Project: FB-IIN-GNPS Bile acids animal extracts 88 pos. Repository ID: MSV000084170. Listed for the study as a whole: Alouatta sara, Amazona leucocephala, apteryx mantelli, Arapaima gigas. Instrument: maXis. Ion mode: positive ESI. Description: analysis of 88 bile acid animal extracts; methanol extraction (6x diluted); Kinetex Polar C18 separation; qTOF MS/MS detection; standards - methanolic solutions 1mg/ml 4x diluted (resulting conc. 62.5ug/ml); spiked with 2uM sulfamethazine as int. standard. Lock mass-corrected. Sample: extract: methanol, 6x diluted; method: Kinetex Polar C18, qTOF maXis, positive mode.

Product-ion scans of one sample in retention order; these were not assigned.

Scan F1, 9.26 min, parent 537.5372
small [≤ 10 %]: 149.0408 301.0572 300.0618 284.2831 282.2325 344.9816 223.0695 399.0080 239.1005 265.2727 342.0259 133.0973 264.2677 | medium [10–50 %]: 299.0627 281.3019 299.3090 167.0533 283.2852 | large [> 50 %]: 282.2792

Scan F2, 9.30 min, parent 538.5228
small [≤ 10 %]: 283.2778 253.2757 299.3052 281.2962 256.2627 | medium [10–50 %]: 282.2795 265.2729 252.2672 | large [> 50 %]: 264.2686

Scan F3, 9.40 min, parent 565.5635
small [≤ 10 %]: 327.3365 563.3806 487.3668 191.1753 284.2903 201.1501 312.3080 126.0680 203.1358 213.9822 300.3131 | medium [10–50 %]: 299.3073 283.2826 264.2717 281.2978 311.3128 265.2711 309.3300 | large [> 50 %]: 310.3107 282.2810

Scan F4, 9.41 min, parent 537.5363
small [≤ 10 %]: 299.3018 365.1619 280.2599 241.2153 300.3068 95.0880 | medium [10–50 %]: 281.2939 264.2702 283.2809 | large [> 50 %]: 282.2777

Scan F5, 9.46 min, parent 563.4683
small [≤ 10 %]: 561.3955 219.1045 238.1162 265.1784 159.0775 191.1089 283.1832 163.1095 201.0909 545.4537 518.4641 275.1631 195.1332 311.3131 517.4627 293.1822 | medium [10–50 %]: 281.2970 219.1741 210.1205 247.1704 546.4649 107.0505 299.3058 309.3277 | large [> 50 %]: 209.1170 282.2807 310.3083 237.1127

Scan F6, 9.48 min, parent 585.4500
small [≤ 10 %]: 310.3089 130.1604 455.9950 282.2751 247.1640 133.9723 299.3081 287.0506 252.2443 177.1110 | medium [10–50 %]: 558.0231 193.0897 | large [> 50 %]: 585.4462

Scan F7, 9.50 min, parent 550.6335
small [≤ 10 %]: 195.1235 548.0571 321.1624 298.3469 136.1233 238.1821 296.3009 165.1472 133.0854 196.1065 | large [> 50 %]: 550.6276

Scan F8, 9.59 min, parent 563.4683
small [≤ 10 %]: 208.1025 309.3279 207.1048 561.4471 255.1227 281.3018 235.2102 293.1808 561.3672 111.0426 561.5461 439.3167 279.1089 101.0279 195.0999 | medium [10–50 %]: 327.3392 299.3042 311.3121 219.1052 210.1202 181.0514 238.1154 153.0547 560.5247 | large [> 50 %]: 209.1173 310.3111 237.1121 282.2777

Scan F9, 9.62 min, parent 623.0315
small [≤ 10 %]: 289.9431 457.9846 373.9644 287.9471 559.0183 290.9277 353.9558 333.9475 395.9656 329.9576 291.9383 478.9888 125.9906 | medium [10–50 %]: 477.9897 558.0161 393.9703 475.9943 455.9893 413.9761 415.9727 541.0112 331.9529 351.9603 | large [> 50 %]: 540.0067 623.0321

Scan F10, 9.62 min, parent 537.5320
small [≤ 10 %]: 281.2640 300.3062 297.2908 279.2750 310.3092 175.0154 | medium [10–50 %]: 280.2624 283.2821 281.2951 299.3029 | large [> 50 %]: 282.2792

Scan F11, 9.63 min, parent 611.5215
small [≤ 10 %]: 609.4924 311.3151 355.0708 135.1180 325.2804 183.0746 139.1136 558.0237 137.0656 355.2407 372.3736 | medium [10–50 %]: 609.3372 | large [> 50 %]: 611.5227

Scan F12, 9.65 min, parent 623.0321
small [≤ 10 %]: 351.9599 457.9846 289.9442 353.9565 287.9482 559.0182 373.9648 309.9500 395.9681 269.9353 291.9374 333.9500 | medium [10–50 %]: 477.9897 558.0172 475.9944 393.9718 455.9881 413.9775 415.9728 541.0114 331.9533 | large [> 50 %]: 623.0326 540.0066

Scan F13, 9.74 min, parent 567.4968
small [≤ 10 %]: 328.3402 327.3370 565.5778 309.2597 308.9886 152.0752 462.3706 | medium [10–50 %]: 283.2844 281.2962 299.3116 311.3138 309.3244 | large [> 50 %]: 567.4933 282.2802 310.3084

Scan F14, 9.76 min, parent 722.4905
small [≤ 10 %]: 609.3984 553.3329 497.2724 440.2065 665.4570 | medium [10–50 %]: 685.4343 663.4525 552.3314 608.3948 496.2688 664.4575 439.2015 | large [> 50 %]: 551.3275 495.2655 607.3902

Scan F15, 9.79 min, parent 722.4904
small [≤ 10 %]: 553.3337 609.3969 497.2718 440.2067 665.4582 | medium [10–50 %]: 685.4348 552.3315 663.4538 608.3941 496.2688 439.2024 664.4565 | large [> 50 %]: 551.3281 495.2650 607.3904

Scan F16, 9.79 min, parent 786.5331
small [≤ 10 %]: 608.3901 496.2718 184.0738 439.2020 664.4534 609.3946 123.0940 | medium [10–50 %]: 551.3262 607.3886 125.0819 495.2649 663.4520 552.3330 | large [> 50 %]: 124.0876

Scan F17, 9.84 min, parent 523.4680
small [≤ 10 %]: 521.4500 277.1107 133.9720 319.0039 | large [> 50 %]: 523.4689

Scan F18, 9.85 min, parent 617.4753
small [≤ 10 %]: 615.5775 290.9212 274.9340 413.9726 291.9352 395.9678 269.9354 151.0977 248.9827 333.9496 457.9861 246.9866 203.1824 133.9768 416.9539 342.0361 336.9436 | medium [10–50 %]: 477.9872 475.9955 558.0206 560.5225 239.1495 393.9704 351.9634 455.9945 415.9673 | large [> 50 %]: 540.0060 559.5165

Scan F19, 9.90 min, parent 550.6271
small [≤ 10 %]: 165.0739 282.2858 264.2737 115.9661 105.0704 122.0728 241.0020 249.1034 398.4618 201.1006 118.9667 548.3481 207.1059 | medium [10–50 %]: 494.0082 | large [> 50 %]: 550.6272

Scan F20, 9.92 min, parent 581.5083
small [≤ 10 %]: 545.3492 240.1805 203.1830 239.1405 225.0189 295.1402 212.1642 | medium [10–50 %]: 579.5078 | large [> 50 %]: 581.5113

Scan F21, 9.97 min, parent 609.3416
small [≤ 10 %]: 327.3346 111.0567 308.2980 325.3143 371.3260 289.1014 167.9691 304.9987 208.1000 312.1365 245.0078 116.0770 189.0105 607.4118 | medium [10–50 %]: 355.0766 | large [> 50 %]: 609.3398

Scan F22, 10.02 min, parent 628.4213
small [≤ 10 %]: 265.0749 299.0599 575.3713 404.1786 | medium [10–50 %]: 530.3258 573.3771 588.3998 587.3911 574.3696 605.4006 529.3206 249.0785 531.3278 311.0787 590.3998 571.3615 267.0883 277.0770 543.3306 585.3736 313.0758 319.1203 589.4039 325.0960 253.0763 353.1237 532.3153 | large [> 50 %]: 572.3728

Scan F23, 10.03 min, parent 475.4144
small [≤ 10 %]: 108.0540 473.3438 150.0612 251.0537 164.1153 205.1315 165.1194 177.0016 166.0986 | medium [10–50 %]: 149.0593 | large [> 50 %]: 107.0487 163.1099

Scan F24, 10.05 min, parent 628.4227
small [≤ 10 %]: 291.0965 589.4010 353.1221 543.3248 251.0565 267.0894 488.2817 626.5436 297.0748 | medium [10–50 %]: 530.3230 588.4054 573.3821 574.3661 587.3918 605.4091 531.3206 571.3623 529.3228 575.3643 625.5405 532.3226 338.0999 320.0886 311.0796 277.0773 325.0943 585.3866 | large [> 50 %]: 572.3717

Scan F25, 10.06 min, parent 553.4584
small [≤ 10 %]: 298.3449 107.0503 311.2888 296.3023 135.9696 261.1316 189.0019 252.2676 253.1085 551.3675 270.2565 | medium [10–50 %]: 550.6254 551.6315 | large [> 50 %]: 553.4562

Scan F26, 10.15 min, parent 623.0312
small [≤ 10 %]: 457.9807 289.9430 351.9620 290.9261 353.9524 269.9366 287.9460 395.9654 559.0254 373.9648 329.9592 333.9508 371.9659 125.9916 309.9500 416.9599 391.9740 | medium [10–50 %]: 477.9903 558.0174 393.9701 475.9933 455.9869 415.9718 541.0089 413.9758 331.9549 | large [> 50 %]: 540.0058 623.0313

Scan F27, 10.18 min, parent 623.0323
small [≤ 10 %]: 351.9604 289.9426 125.9917 353.9565 269.9345 478.9938 287.9463 290.9249 329.9599 559.0220 395.9626 457.9827 247.9370 416.9572 371.9676 291.9404 | medium [10–50 %]: 477.9888 558.0165 393.9718 455.9867 475.9964 413.9753 331.9554 415.9713 541.0128 | large [> 50 %]: 540.0062 623.0319

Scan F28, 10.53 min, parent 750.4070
small [≤ 10 %]: 693.3506 | medium [10–50 %]: 710.3843 712.3805 | large [> 50 %]: 709.3818 711.3810

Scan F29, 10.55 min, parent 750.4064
medium [10–50 %]: 711.3795 710.3838 712.3809 | large [> 50 %]: 709.3810

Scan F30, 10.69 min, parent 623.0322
small [≤ 10 %]: 541.0076 373.9670 351.9581 289.9394 395.9660 333.9518 287.9481 353.9523 291.9376 621.4070 559.0175 269.9384 204.9696 391.9754 292.9216 394.9753 125.9908 | medium [10–50 %]: 558.0137 477.9869 455.9886 475.9918 331.9547 413.9821 393.9743 415.9705 329.9568 | large [> 50 %]: 540.0047 623.0302

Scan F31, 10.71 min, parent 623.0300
small [≤ 10 %]: 353.9574 395.9648 478.9922 309.9494 289.9462 287.9444 457.9792 621.4183 291.9431 373.9648 125.9923 352.9396 559.0322 123.9987 602.0194 292.9216 | medium [10–50 %]: 477.9906 558.0175 393.9695 475.9935 413.9730 455.9871 415.9704 541.0088 331.9541 351.9629 | large [> 50 %]: 540.0056 623.0336

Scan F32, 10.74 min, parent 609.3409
small [≤ 10 %]: 354.3300 316.0000 525.2406 178.9867 204.0258 607.3943 | medium [10–50 %]: 607.5270 195.0652 | large [> 50 %]: 609.3405

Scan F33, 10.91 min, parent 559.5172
small [≤ 10 %]: 557.4729 557.4354 406.0311 151.0065 352.9984 295.9980 | medium [10–50 %]: 174.9893 | large [> 50 %]: 559.5178

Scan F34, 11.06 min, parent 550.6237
small [≤ 10 %]: 505.9797 548.2939 298.3485 547.4134 306.1789 510.9962 163.0601 159.0392 | medium [10–50 %]: 133.9751 | large [> 50 %]: 550.6296

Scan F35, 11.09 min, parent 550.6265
small [≤ 10 %]: 115.9670 128.9557 | medium [10–50 %]: 117.9604 | large [> 50 %]: 550.6260

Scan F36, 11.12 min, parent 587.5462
small [≤ 10 %]: 495.1494 255.1226 475.2601 226.0405 358.1631 268.9936 | large [> 50 %]: 587.5468

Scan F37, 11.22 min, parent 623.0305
small [≤ 10 %]: 559.0178 457.9849 621.4329 291.9376 540.9925 478.9858 353.9542 352.9442 287.9502 349.9674 290.0076 308.9394 245.9414 329.9633 371.9656 456.9891 204.9651 | medium [10–50 %]: 477.9913 558.0184 475.9936 393.9687 455.9904 413.9764 415.9720 331.9574 351.9587 | large [> 50 %]: 540.0041 623.0318

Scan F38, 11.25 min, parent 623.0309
small [≤ 10 %]: 291.9366 457.9796 311.9426 290.9286 494.0098 292.9254 289.9889 329.9633 559.0273 265.9421 373.9727 269.9391 | medium [10–50 %]: 393.9693 477.9874 415.9715 413.9773 475.9957 455.9864 331.9557 541.0179 621.4187 478.9808 289.9446 351.9659 333.9435 | large [> 50 %]: 540.0038 623.0316 558.0161

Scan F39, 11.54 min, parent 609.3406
small [≤ 10 %]: 607.4238 311.2973 256.0772 | large [> 50 %]: 609.3382

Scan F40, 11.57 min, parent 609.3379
small [≤ 10 %]: 283.2812 607.5327 99.0284 607.3957 115.9644 319.1878 133.1029 309.0765 153.0460 537.3513 | large [> 50 %]: 609.3455

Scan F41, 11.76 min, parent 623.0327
small [≤ 10 %]: 311.2963 290.9259 394.9666 351.9621 292.0070 248.9832 456.9877 263.9476 274.9339 391.9794 269.9339 457.9788 226.9768 239.1048 | medium [10–50 %]: 477.9872 415.9781 558.0080 393.9693 475.9978 331.9521 455.9893 413.9752 353.9570 541.0106 621.4252 311.0045 | large [> 50 %]: 623.0331 540.0090

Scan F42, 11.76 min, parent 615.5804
small [≤ 10 %]: 115.9616 488.9365 613.4479 355.0098 211.0975 550.9964 595.0115 | large [> 50 %]: 615.5767

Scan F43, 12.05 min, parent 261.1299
small [≤ 10 %]: 183.0888 184.1086 | large [> 50 %]: 261.1287

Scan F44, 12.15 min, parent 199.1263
small [≤ 10 %]: 153.0842 170.0796 183.1006 156.1730 132.9593 138.0602 | medium [10–50 %]: 169.0811 182.1164 153.0475 | large [> 50 %]: 181.1151

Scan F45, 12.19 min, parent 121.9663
medium [10–50 %]: 108.0547 108.0773 | large [> 50 %]: 107.0732 107.0624

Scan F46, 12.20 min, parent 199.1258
small [≤ 10 %]: 153.0878 156.1755 183.1167 150.9764 154.0535 159.0593 170.0845 173.1136 | medium [10–50 %]: 169.0789 148.9764 182.1182 153.0504 | large [> 50 %]: 181.1149

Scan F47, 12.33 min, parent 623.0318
small [≤ 10 %]: 331.9538 413.9778 351.9602 289.9427 478.9925 353.9520 333.9492 559.0203 125.9925 457.9881 329.9552 | medium [10–50 %]: 477.9899 558.0167 475.9948 393.9731 455.9870 541.0076 415.9717 | large [> 50 %]: 623.0316 540.0073

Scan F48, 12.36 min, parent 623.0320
small [≤ 10 %]: 331.9534 351.9602 457.9819 289.9449 287.9483 395.9675 353.9548 478.9912 | medium [10–50 %]: 477.9882 558.0161 475.9938 393.9704 413.9767 415.9740 455.9873 541.0109 | large [> 50 %]: 540.0069 623.0323

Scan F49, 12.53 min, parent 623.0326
small [≤ 10 %]: 351.9601 289.9428 457.9852 287.9478 353.9553 478.9873 290.9272 373.9636 395.9660 333.9492 559.0186 | medium [10–50 %]: 477.9889 558.0170 475.9937 393.9696 455.9875 413.9759 415.9730 541.0081 331.9539 | large [> 50 %]: 540.0061 623.0322

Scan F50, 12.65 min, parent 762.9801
small [≤ 10 %]: 519.9970 719.9464 582.0054 266.9119 723.9360 455.9872 415.9823 679.9703 718.9976 522.0407 523.7349 737.9524 457.9846 | medium [10–50 %]: 739.9597 540.0062 722.9547 678.9633 675.9601 696.9827 740.9655 711.9639 622.0213 693.9692 705.9868 | large [> 50 %]: 695.9749 677.9638 602.0226 721.9539

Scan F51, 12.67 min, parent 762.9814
small [≤ 10 %]: 719.9540 711.9694 722.9624 675.9756 582.0175 540.9877 738.9894 501.9323 693.9535 163.9874 502.0201 266.9129 503.0118 317.0312 485.2250 685.9736 257.8510 216.9798 | medium [10–50 %]: 739.9641 721.9555 540.0128 622.0275 678.9689 740.9742 705.9836 | large [> 50 %]: 695.9745 677.9661 602.0232
